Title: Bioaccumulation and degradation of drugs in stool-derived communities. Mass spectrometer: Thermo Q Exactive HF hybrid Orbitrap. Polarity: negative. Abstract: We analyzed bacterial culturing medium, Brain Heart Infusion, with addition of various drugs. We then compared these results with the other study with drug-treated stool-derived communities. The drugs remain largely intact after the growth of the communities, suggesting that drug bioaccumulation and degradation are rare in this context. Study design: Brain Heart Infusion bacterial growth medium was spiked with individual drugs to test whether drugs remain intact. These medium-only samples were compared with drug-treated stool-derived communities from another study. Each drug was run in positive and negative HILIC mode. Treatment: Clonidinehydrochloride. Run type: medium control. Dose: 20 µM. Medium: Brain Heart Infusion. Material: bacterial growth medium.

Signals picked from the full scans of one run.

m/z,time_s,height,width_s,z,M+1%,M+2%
345.921,48,1.8e5,4,-,-,-
343.207,48,1.7e5,6,-,-,-
187.061,48,1.7e5,5,-,-,-
457.068,48,1.5e5,4,-,-,-
79.956,48,1.4e5,9,-,-,-
281.115,48,1.3e5,6,-,-,-
219.059,49,7.2e5,4,1,18,33
243.135,49,6.2e5,6,-,-,-
251.070,49,5.6e5,6,-,-,-
328.156,49,4.6e5,3,-,-,-
138.055,49,4.0e5,11,-,-,-
195.077,49,3.3e5,3,-,-,-
246.078,49,3.0e5,6,-,-,-
394.198,49,2.3e5,4,-,-,-
308.955,49,2.3e5,4,-,-,-
157.050,49,2.3e5,4,-,-,-
266.115,49,2.2e5,4,-,-,-
169.017,49,2.2e5,4,-,-,-
372.182,49,2.2e5,3,-,-,-
509.209,49,2.2e5,3,-,-,-
370.016,49,2.1e5,4,-,-,-
229.083,49,2.1e5,5,-,-,-
363.145,49,2.0e5,4,-,-,-
354.082,49,1.9e5,2,-,-,-
427.225,49,1.8e5,3,-,-,-
413.209,49,1.8e5,4,-,-,-
183.780,49,1.7e5,4,-,-,-
274.130,49,1.7e5,12,-,-,-
213.022,49,1.6e5,6,-,-,-
181.069,49,1.6e5,11,-,-,-
371.125,49,1.3e5,7,-,-,-
228.088,49,1.3e5,10,-,-,-
94.029,49,1.3e5,2,-,-,-
239.104,49,1.2e5,6,-,-,-
281.026,49,1.2e5,19,-,-,-
374.144,49,9.2e5,4,1,17,-
331.156,49,6.8e5,2,-,-,-
112.016,49,6.3e5,4,-,-,-
295.110,49,5.4e5,2,-,-,-
248.060,49,3.4e5,4,-,-,-
197.056,49,3.1e5,3,-,-,-
227.089,49,2.7e5,4,-,-,-
171.029,49,2.7e5,4,-,-,-
257.078,49,2.7e5,4,-,-,-
179.038,49,2.1e5,5,-,-,-
80.964,49,2.1e5,7,-,-,-
133.050,49,1.9e5,11,-,-,-
182.388,49,1.7e5,6,-,-,-
315.922,49,1.5e5,7,-,-,-
84.950,49,1.2e6,7,-,-,-
151.006,49,9.7e5,4,-,-,-
480.172,49,9.1e5,3,-,-,-
194.045,49,5.0e5,4,-,-,-
102.019,49,2.6e5,5,-,-,-
410.210,49,2.6e5,3,-,-,-
237.096,49,2.4e5,8,-,-,-
260.078,49,2.0e5,5,-,-,-
272.114,49,1.5e5,5,-,-,-
133.991,49,1.4e5,7,-,-,-
110.691,49,1.4e5,3,-,-,-
263.035,49,1.4e5,5,-,-,-
376.064,49,1.3e5,2,-,-,-
242.067,49,1.3e5,7,-,-,-
365.024,49,1.2e5,4,-,-,-
229.119,50,1.3e6,6,1,12,-
425.209,50,4.8e5,5,-,-,-
246.991,50,4.2e5,3,-,-,-
357.167,50,4.0e5,6,-,-,-
200.056,50,3.8e5,4,-,-,-
142.050,50,3.4e5,12,-,-,-
226.018,50,2.8e5,9,-,-,-
424.225,50,2.2e5,3,-,-,-
157.014,50,2.0e5,4,-,-,-
316.119,50,1.9e5,4,-,-,-
218.997,50,1.8e5,6,-,-,-
467.081,50,1.8e5,2,-,-,-
295.864,50,1.8e5,6,-,-,-
273.146,50,1.7e5,4,-,-,-
446.291,50,1.5e5,4,-,-,-
72.774,50,1.5e5,3,-,-,-
297.109,50,1.5e5,6,-,-,-
72.775,50,1.4e5,4,-,-,-
285.146,50,1.4e5,10,-,-,-
252.037,50,1.3e5,4,-,-,-
154.087,50,1.3e5,5,-,-,-
167.034,50,1.2e5,4,-,-,-
231.077,50,1.0e6,5,1,16,-
256.950,50,3.8e5,3,-,-,-
182.028,50,3.3e5,7,-,-,-
303.099,50,3.1e5,6,-,-,-
215.054,50,2.9e5,2,-,-,-
239.997,50,2.7e5,6,-,-,-
149.024,50,2.5e5,4,-,-,-
265.096,50,1.8e5,4,-,-,-
179.034,50,1.5e5,6,-,-,-
230.067,50,1.4e5,7,-,-,-
304.047,50,1.4e5,4,-,-,-
144.098,50,1.3e5,3,-,-,-
292.115,50,1.3e5,5,-,-,-
172.991,50,1.3e5,4,-,-,-
342.204,51,1.3e6,4,-,-,-
283.130,51,6.6e5,11,-,-,-
194.996,51,6.3e5,6,-,-,-
254.067,51,5.4e5,3,-,-,-
257.067,51,4.2e5,6,-,-,-
288.109,51,3.8e5,5,-,-,-
148.043,51,3.2e5,9,-,-,-
290.107,51,2.2e5,4,-,-,-
247.109,51,2.0e5,4,-,-,-
132.867,51,1.9e5,10,-,-,-
173.926,51,1.8e5,6,-,-,-
155.001,51,1.3e5,4,-,-,-
234.061,51,1.2e5,3,-,-,-
389.052,51,5.6e5,7,-,-,-
253.083,51,4.9e5,4,-,-,-
425.173,51,4.1e5,3,-,-,-
186.077,51,4.0e5,5,-,-,-
215.067,51,3.1e5,3,-,-,-
75.008,51,2.5e5,9,-,-,-
217.065,51,2.4e5,5,-,-,-
113.007,51,2.3e5,8,-,-,-
119.036,51,2.2e5,4,-,-,-
308.081,51,2.0e5,5,-,-,-
286.177,51,1.5e5,6,-,-,-
335.127,51,1.4e5,3,-,-,-
391.024,51,1.4e5,2,-,-,-
189.096,51,1.4e5,7,-,-,-
340.188,51,1.4e5,5,-,-,-
487.144,51,1.4e5,3,-,-,-
325.119,51,1.2e6,6,1,21,-
332.059,51,7.0e5,5,1,13,42
114.019,51,6.6e5,4,-,-,-
129.019,51,4.1e5,3,-,-,-
237.088,51,2.3e5,4,-,-,-
601.159,51,2.0e5,4,-,-,-
432.145,51,1.9e5,3,-,-,-
359.078,51,1.8e5,4,-,-,-
321.110,51,1.2e5,7,-,-,-
304.079,52,3.1e5,5,-,-,-
135.010,52,2.3e5,6,-,-,-
242.086,52,1.9e5,4,-,-,-
134.046,52,9.1e5,5,-,-,-
272.125,52,7.0e5,5,-,-,-
143.034,52,6.3e5,5,-,-,-
296.082,52,4.5e5,5,-,-,-
199.072,52,2.2e5,5,-,-,-
264.094,52,1.4e5,3,-,-,-
137.035,52,1.3e5,4,-,-,-
182.045,53,6.5e5,7,-,-,-
262.096,53,3.3e5,6,-,-,-
243.081,53,3.1e5,3,-,-,-
127.039,53,3.1e5,3,-,-,-
567.247,53,2.8e5,3,-,-,-
301.083,53,2.6e5,4,-,-,-
325.044,53,2.0e5,4,-,-,-
89.004,53,2.0e5,5,-,-,-
223.109,53,1.8e5,7,-,-,-
99.044,53,1.6e5,4,-,-,-
357.130,53,1.4e5,5,-,-,-
303.131,53,1.2e5,6,-,-,-
468.247,53,1.1e6,4,1,29,-
277.060,53,8.3e5,5,1,18,36
538.209,53,7.3e5,3,1,26,-
173.062,53,4.2e5,5,-,-,-
143.045,53,2.3e5,5,-,-,-
306.110,53,1.7e5,4,-,-,-
260.104,54,1.1e6,5,1,16,-
272.104,54,1.1e6,5,1,21,-
169.061,54,1.1e6,5,-,-,-
318.110,54,8.6e5,5,1,21,-
341.044,54,8.2e5,3,-,-,-
483.212,54,7.4e5,4,1,22,-
286.141,54,6.7e5,9,1,18,-
355.076,54,3.9e5,3,-,-,-
168.066,54,2.4e5,7,-,-,-
79.956,54,2.3e5,5,-,-,-
502.231,54,1.8e5,4,-,-,-
515.234,54,1.4e5,3,-,-,-
309.109,54,9.1e5,7,-,-,-
219.077,54,6.4e5,6,-,-,-
60.280,54,4.9e5,5,-,-,-
197.129,54,4.8e5,5,-,-,-
242.117,54,4.1e5,5,-,-,-
181.098,54,3.1e5,4,-,-,-
204.087,54,2.3e5,3,-,-,-
537.166,54,1.8e5,4,-,-,-
242.093,54,1.7e5,5,-,-,-
171.946,54,3.1e5,3,-,-,-
276.113,54,2.9e5,11,-,-,-
181.061,54,1.5e5,9,-,-,-
275.104,55,1.2e6,4,-,-,-
482.262,55,7.0e5,5,-,-,-
514.231,55,4.7e5,4,-,-,-
386.113,55,4.5e5,3,-,-,-
517.231,55,2.7e5,3,-,-,-
181.995,55,1.6e5,5,-,-,-
505.229,55,8.3e5,4,1,30,-
158.045,55,7.9e5,9,-,-,-
385.071,55,6.4e5,3,-,-,-
263.104,55,5.5e5,10,-,-,-
277.096,55,5.4e5,5,-,-,-
271.095,55,5.0e5,3,-,-,-
362.136,55,4.8e5,2,-,-,-
60.279,55,4.7e5,5,-,-,-
247.099,55,4.7e5,6,-,-,-
157.011,55,4.5e5,4,-,-,-
114.024,55,4.4e5,3,-,-,-
350.136,55,3.5e5,2,-,-,-
269.114,55,3.5e5,9,-,-,-
169.098,55,2.5e5,4,-,-,-
273.092,55,2.2e5,3,-,-,-
596.331,55,2.1e5,5,-,-,-
477.246,55,1.9e5,3,-,-,-
264.037,55,1.6e5,4,-,-,-
198.077,56,1.3e6,4,-,-,-
180.066,56,1.2e6,14,-,-,-
94.994,56,6.7e5,5,-,-,-
144.991,56,6.7e5,19,-,-,-
89.260,56,6.5e5,4,-,-,-
88.788,56,6.0e5,5,-,-,-
316.151,56,5.8e5,3,-,-,-
190.076,56,5.6e5,3,-,-,-
80.964,56,4.3e5,4,-,-,-
323.007,56,4.2e5,2,-,-,-
161.026,56,4.2e5,2,-,-,-
114.055,56,4.2e5,12,-,-,-
245.984,56,4.1e5,5,-,-,-
140.035,56,4.0e5,8,-,-,-
79.956,56,3.6e5,7,-,-,-
386.157,56,2.8e5,6,-,-,-
276.055,56,2.6e5,9,-,-,-
444.199,56,2.0e5,3,-,-,-
212.056,56,1.8e5,4,-,-,-
353.135,56,1.2e6,4,-,-,-
232.975,56,1.1e6,3,-,-,-
172.061,56,1.1e6,9,-,-,-
201.038,56,1.1e6,3,-,-,-
186.040,56,8.1e5,7,-,-,-
135.026,56,6.0e5,3,-,-,-
198.023,56,3.7e5,3,-,-,-
159.007,56,3.6e5,4,-,-,-
179.056,56,1.3e6,3,-,-,-
181.050,56,1.2e6,5,1,11,-
316.121,56,1.1e6,2,-,-,-
330.167,56,1.1e6,4,-,-,-
460.231,56,8.6e5,2,-,-,-
99.925,56,5.6e5,7,-,-,-
332.096,56,5.3e5,4,-,-,-
159.029,56,4.5e5,9,-,-,-
241.010,56,4.1e5,10,-,-,-
229.952,56,3.9e5,3,-,-,-
363.141,56,3.7e5,2,-,-,-
88.040,56,3.5e5,4,-,-,-
146.082,56,3.4e5,3,-,-,-
144.959,56,3.2e5,4,-,-,-
408.168,56,2.6e5,2,-,-,-
217.012,56,2.1e5,5,-,-,-
173.045,57,1.4e6,9,-,-,-
186.045,57,1.1e6,3,-,-,-
87.008,57,9.8e5,5,-,-,-
281.099,57,9.1e5,4,-,-,-
202.072,57,8.2e5,9,-,-,-
366.177,57,7.0e5,3,-,-,-
156.030,57,6.0e5,3,-,-,-
308.135,57,5.6e5,3,-,-,-
287.125,57,5.2e5,10,-,-,-
278.981,57,5.2e5,3,-,-,-
263.125,57,4.7e5,6,-,-,-
80.964,57,4.5e5,3,-,-,-
176.997,57,4.0e5,38,-,-,-
256.077,57,3.6e5,3,-,-,-
127.000,57,3.4e5,4,-,-,-
257.005,57,1.9e5,3,-,-,-
254.080,57,9.8e5,3,-,-,-
302.065,57,6.2e5,2,-,-,-
160.061,57,5.6e5,4,-,-,-
290.034,57,5.2e5,5,-,-,-
318.137,57,3.2e5,3,-,-,-
299.079,57,2.8e5,4,-,-,-
305.023,57,2.8e5,3,-,-,-
191.014,57,2.3e5,6,-,-,-
260.970,58,1.3e6,5,-,-,-
229.033,58,6.5e5,3,-,-,-
128.071,58,4.5e5,8,-,-,-
71.013,58,4.5e5,5,-,-,-
415.220,58,4.2e5,5,-,-,-
100.003,58,2.7e5,8,-,-,-
265.093,58,2.5e5,3,-,-,-
92.995,58,2.5e5,12,-,-,-
116.664,58,9.9e5,5,-,-,-
98.024,58,6.4e5,6,-,-,-
112.982,58,4.1e5,5,-,-,-
392.204,59,7.4e5,4,-,-,-
74.032,59,7.0e5,5,-,-,-
337.134,59,6.0e5,4,-,-,-
257.947,59,5.9e5,7,-,-,-
174.096,59,5.0e5,5,-,-,-
130.992,59,2.9e5,4,-,-,-
117.375,59,8.8e5,5,-,-,-
220.065,59,5.7e5,7,-,-,-
216.944,60,1.4e6,7,-,-,-
347.194,60,8.1e5,2,-,-,-
355.207,60,4.2e5,6,-,-,-
182.118,60,3.1e5,7,-,-,-
206.915,60,2.7e5,5,-,-,-
235.046,60,5.8e5,4,-,-,-
273.002,60,5.4e5,3,-,-,-
209.070,60,4.0e5,5,-,-,-
390.180,60,4.0e5,12,-,-,-
286.970,60,2.6e5,2,-,-,-
298.177,60,2.5e5,13,-,-,-
409.246,60,1.1e6,7,-,-,-
472.230,60,6.8e5,5,-,-,-
341.088,60,4.9e5,9,-,-,-
313.102,60,4.2e5,4,-,-,-
350.139,60,3.9e5,3,-,-,-
255.026,60,2.9e5,7,-,-,-
135.026,60,2.3e5,5,-,-,-
215.103,61,5.5e5,9,-,-,-
345.039,61,3.1e5,5,-,-,-
179.997,61,2.7e5,4,-,-,-
345.094,61,4.7e5,4,-,-,-
274.120,61,4.6e5,7,-,-,-
236.089,61,3.8e5,4,-,-,-
449.204,61,3.3e5,2,-,-,-
305.023,61,2.5e5,7,-,-,-
165.022,62,4.1e5,18,-,-,-
244.119,62,1.4e5,4,-,-,-
128.931,63,9.3e5,7,-,-,-
231.012,63,7.7e5,7,-,-,-
269.034,63,3.1e5,11,-,-,-
226.108,63,1.6e5,7,-,-,-
188.998,63,1.5e5,7,-,-,-
193.995,63,2.4e5,6,-,-,-
96.959,63,1.8e5,10,-,-,-
343.151,63,1.2e6,9,-,-,-
226.072,63,1.1e6,7,-,-,-
399.189,63,8.4e5,3,1,20,-
501.200,63,7.0e5,3,-,-,-
273.073,63,5.3e5,5,-,-,-
397.034,63,3.3e5,5,-,-,-
433.177,63,2.4e5,4,-,-,-
239.015,63,1.7e5,6,-,-,-
535.188,63,1.5e5,4,-,-,-
233.066,63,1.5e5,2,-,-,-
301.140,63,1.3e5,3,-,-,-
192.066,63,1.3e5,5,-,-,-
152.035,64,5.5e5,5,-,-,-
453.163,64,3.3e5,2,-,-,-
315.120,64,3.3e5,4,-,-,-
227.067,64,3.1e5,5,-,-,-
365.097,64,2.8e5,5,-,-,-
233.155,64,2.2e5,31,-,-,-
226.995,64,1.9e5,19,-,-,-
214.072,64,1.9e5,7,-,-,-
153.066,64,1.8e5,6,-,-,-
321.018,64,1.4e5,11,-,-,-
165.066,64,4.0e5,4,-,-,-
426.244,64,2.9e5,6,-,-,-
245.079,64,1.9e5,5,-,-,-
146.027,64,1.6e5,5,-,-,-
226.040,64,1.6e5,2,-,-,-
189.040,64,1.3e5,7,-,-,-
89.009,65,8.6e5,1,-,-,-
470.172,65,5.6e5,4,1,22,-
473.166,65,2.6e5,4,-,-,-
261.065,65,2.3e5,5,-,-,-
369.038,65,1.7e5,5,-,-,-
311.169,65,1.5e5,4,-,-,-
226.085,65,4.9e5,5,-,-,-
189.076,65,1.5e5,4,-,-,-
333.018,65,1.4e5,8,-,-,-
243.044,65,1.3e5,4,-,-,-
283.021,65,1.2e5,5,-,-,-
116.997,65,8.5e5,3,-,-,-
519.159,65,8.2e5,3,1,24,-
181.098,65,7.5e5,4,-,-,-
293.076,65,3.1e5,6,-,-,-
320.099,65,2.6e5,7,-,-,-
566.284,65,2.1e5,5,-,-,-
438.200,65,1.9e5,4,-,-,-
256.119,65,1.8e5,10,-,-,-
504.160,65,1.7e5,3,-,-,-
507.153,65,1.6e5,3,-,-,-
279.018,65,1.6e5,8,-,-,-
255.135,65,1.3e5,8,-,-,-
325.013,66,3.8e5,5,-,-,-
295.053,66,2.2e5,4,-,-,-
212.104,66,7.9e5,6,-,-,-
112.964,66,2.3e5,3,-,-,-
143.034,66,1.8e5,7,-,-,-
458.215,66,1.7e5,4,-,-,-
487.187,67,1.2e6,4,1,25,-
148.062,67,9.1e5,5,-,-,-
202.108,67,8.0e5,7,-,-,-
428.167,67,1.6e5,5,-,-,-
138.055,67,1.3e5,7,-,-,-
229.952,67,1.3e5,9,-,-,-
147.029,67,1.2e6,7,-,-,-
455.216,67,1.2e6,4,1,22,-
